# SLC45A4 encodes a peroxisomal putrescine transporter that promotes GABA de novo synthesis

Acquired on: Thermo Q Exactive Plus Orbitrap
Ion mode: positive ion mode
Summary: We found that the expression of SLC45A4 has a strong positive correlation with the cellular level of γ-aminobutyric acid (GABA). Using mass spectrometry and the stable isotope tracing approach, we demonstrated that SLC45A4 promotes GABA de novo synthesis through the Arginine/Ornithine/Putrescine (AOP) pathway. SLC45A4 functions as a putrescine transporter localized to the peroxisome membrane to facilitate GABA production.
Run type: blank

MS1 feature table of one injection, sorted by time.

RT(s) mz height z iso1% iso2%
346 322.258 2.5e4 - - -
346 218.154 2.3e4 - - -
347 332.990 3.9e4 - - -
347 187.945 2.1e4 - - -
347 324.041 5.1e4 - - -
347 237.944 5.0e4 - - -
347 317.958 2.4e4 - - -
347 323.991 2.4e4 - - -
347 161.096 2.3e4 - - -
348 274.975 3.0e4 - - -
348 226.047 3.0e4 - - -
348 214.987 2.8e4 - - -
348 142.134 2.8e4 - - -
348 84.064 2.5e4 - - -
348 95.061 2.4e4 - - -
348 172.112 2.3e4 - - -
348 240.019 2.2e4 - - -
348 164.128 4.0e4 - - -
348 356.989 3.9e4 - - -
348 309.059 2.2e4 - - -
349 316.985 3.1e4 - - -
349 215.157 3.0e4 - - -
349 101.108 2.7e4 - - -
349 441.004 2.5e4 - - -
349 237.169 2.3e4 - - -
349 203.056 3.2e4 - - -
349 155.154 2.7e4 - - -
349 80.989 2.7e4 - - -
350 258.013 4.1e4 - - -
350 83.050 3.7e4 - - -
350 266.174 2.4e4 - - -
350 112.087 2.4e4 - - -
350 174.112 2.1e4 - - -
350 138.055 2.7e4 - - -
350 299.986 2.6e4 - - -
350 197.960 2.3e4 - - -
350 338.341 2.2e4 - - -
351 188.175 5.2e4 - - -
351 325.036 4.0e4 - - -
351 188.091 3.7e4 - - -
351 173.128 2.9e4 - - -
351 344.013 2.4e4 - - -
351 151.123 2.4e4 - - -
351 382.968 2.4e4 - - -
351 198.112 2.3e4 - - -
351 301.983 4.1e4 - - -
351 422.289 2.6e4 - - -
351 465.001 2.6e4 - - -
351 241.016 2.6e4 - - -
351 240.143 2.4e4 - - -
351 270.278 2.2e4 - - -
351 283.015 3.2e4 - - -
351 143.018 3.1e4 - - -
351 306.263 2.4e4 - - -
351 216.027 2.2e4 - - -
351 196.918 2.2e4 - - -
352 140.986 2.6e4 - - -
352 115.075 2.6e4 - - -
352 215.157 2.6e4 - - -
352 228.971 2.5e4 - - -
352 214.180 2.3e4 - - -
352 341.011 2.8e4 - - -
352 343.009 2.3e4 - - -
352 310.200 2.3e4 - - -
352 358.200 2.1e4 - - -
352 342.034 3.9e4 - - -
352 98.060 2.4e4 - - -
353 283.026 4.0e4 - - -
353 159.185 3.0e4 - - -
353 441.004 2.8e4 - - -
353 237.195 2.5e4 - - -
353 185.080 2.5e4 - - -
353 449.336 2.1e4 - - -
353 282.030 3.9e4 - - -
353 140.999 3.3e4 - - -
354 368.263 2.9e4 - - -
354 91.053 2.2e4 - - -
354 143.035 4.1e4 - - -
354 274.975 3.1e4 - - -
354 155.106 2.6e4 - - -
354 128.071 2.3e4 - - -
354 149.013 2.8e4 - - -
354 82.998 2.6e4 - - -
355 208.024 4.2e4 - - -
355 185.059 3.2e4 - - -
355 133.076 2.8e4 - - -
355 296.206 2.7e4 - - -
355 147.121 3.2e4 - - -
355 140.107 3.2e4 - - -
355 203.056 3.1e4 - - -
355 240.975 2.6e4 - - -
355 367.237 2.5e4 - - -
355 133.133 2.2e4 - - -
356 141.065 3.3e4 - - -
356 95.061 2.5e4 - - -
356 229.198 2.4e4 - - -
356 380.253 3.3e4 - - -
356 173.128 3.2e4 - - -
356 356.965 2.4e4 - - -
357 214.987 3.2e4 - - -
357 365.135 2.8e4 - - -
357 91.053 2.2e4 - - -
357 179.128 2.7e4 - - -
357 222.965 2.2e4 - - -
357 323.189 2.2e4 - - -
357 98.097 2.1e4 - - -
357 167.964 5.0e4 - - -
357 138.055 2.5e4 - - -
357 117.066 2.3e4 - - -
357 161.096 2.2e4 - - -
357 107.070 2.2e4 - - -
357 382.014 2.1e4 - - -
358 283.992 4.4e4 - - -
358 207.027 3.4e4 - - -
358 165.091 2.6e4 - - -
358 115.619 2.4e4 - - -
358 243.083 2.2e4 - - -
359 316.226 2.9e4 - - -
359 142.086 2.2e4 - - -
359 76.076 2.9e4 - - -
359 240.019 2.5e4 - - -
359 195.031 2.2e4 - - -
359 300.023 4.6e4 - - -
359 257.959 2.8e4 - - -
360 254.159 2.6e4 - - -
360 196.918 2.1e4 - - -
360 167.118 2.1e4 - - -
360 368.263 3.5e4 - - -
360 239.665 2.7e4 - - -
360 338.341 2.5e4 - - -
360 151.123 2.4e4 - - -
360 185.080 2.1e4 - - -
360 142.134 3.2e4 - - -
360 172.169 2.7e4 - - -
360 320.895 2.7e4 - - -
360 323.991 2.5e4 - - -
360 321.957 2.4e4 - - -
360 234.169 2.1e4 - - -
360 157.083 2.1e4 - - -
361 88.051 3.0e4 - - -
361 238.179 2.3e4 - - -
361 209.153 2.5e4 - - -
361 228.159 2.4e4 - - -
361 131.082 2.6e4 - - -
361 382.014 2.2e4 - - -
361 198.112 2.2e4 - - -
361 109.101 2.1e4 - - -
362 98.097 3.0e4 - - -
362 101.108 2.8e4 - - -
362 344.013 2.4e4 - - -
362 210.133 2.1e4 - - -
362 240.144 2.4e4 - - -
363 240.975 2.7e4 - - -
363 214.987 2.5e4 - - -
363 249.169 2.5e4 - - -
363 91.053 2.3e4 - - -
363 331.001 2.1e4 - - -
363 183.101 2.5e4 - - -
363 481.980 2.4e4 - - -
363 142.122 2.3e4 - - -
363 175.180 2.3e4 - - -
363 309.041 4.2e4 - - -
363 167.154 2.9e4 - - -
363 337.104 2.8e4 - - -
363 438.967 2.6e4 - - -
363 251.046 2.4e4 - - -
363 98.060 2.2e4 - - -
364 164.115 3.3e4 - - -
364 128.953 2.5e4 - - -
364 300.973 2.1e4 - - -
364 166.048 3.5e4 - - -
364 82.998 2.7e4 - - -
364 285.188 2.5e4 - - -
364 306.263 2.3e4 - - -
364 432.387 2.1e4 - - -
364 158.117 3.2e4 - - -
365 422.289 3.1e4 - - -
365 144.102 2.7e4 - - -
365 324.987 2.3e4 - - -
365 465.001 2.9e4 - - -
365 115.075 2.5e4 - - -
365 309.282 2.2e4 - - -
365 234.169 2.1e4 - - -
365 116.126 2.3e4 - - -
366 180.159 2.3e4 - - -
366 141.091 2.1e4 - - -
367 101.108 2.6e4 - - -
367 365.135 2.4e4 - - -
367 140.985 2.2e4 - - -
367 331.001 2.1e4 - - -
367 239.665 2.1e4 - - -
367 204.053 3.8e4 - - -
367 112.095 3.3e4 - - -
367 266.196 2.1e4 - - -
368 195.031 2.3e4 - - -
368 254.159 2.4e4 - - -
368 243.083 2.4e4 - - -
368 117.066 2.5e4 - - -
368 229.198 2.5e4 - - -
368 341.011 2.3e4 - - -
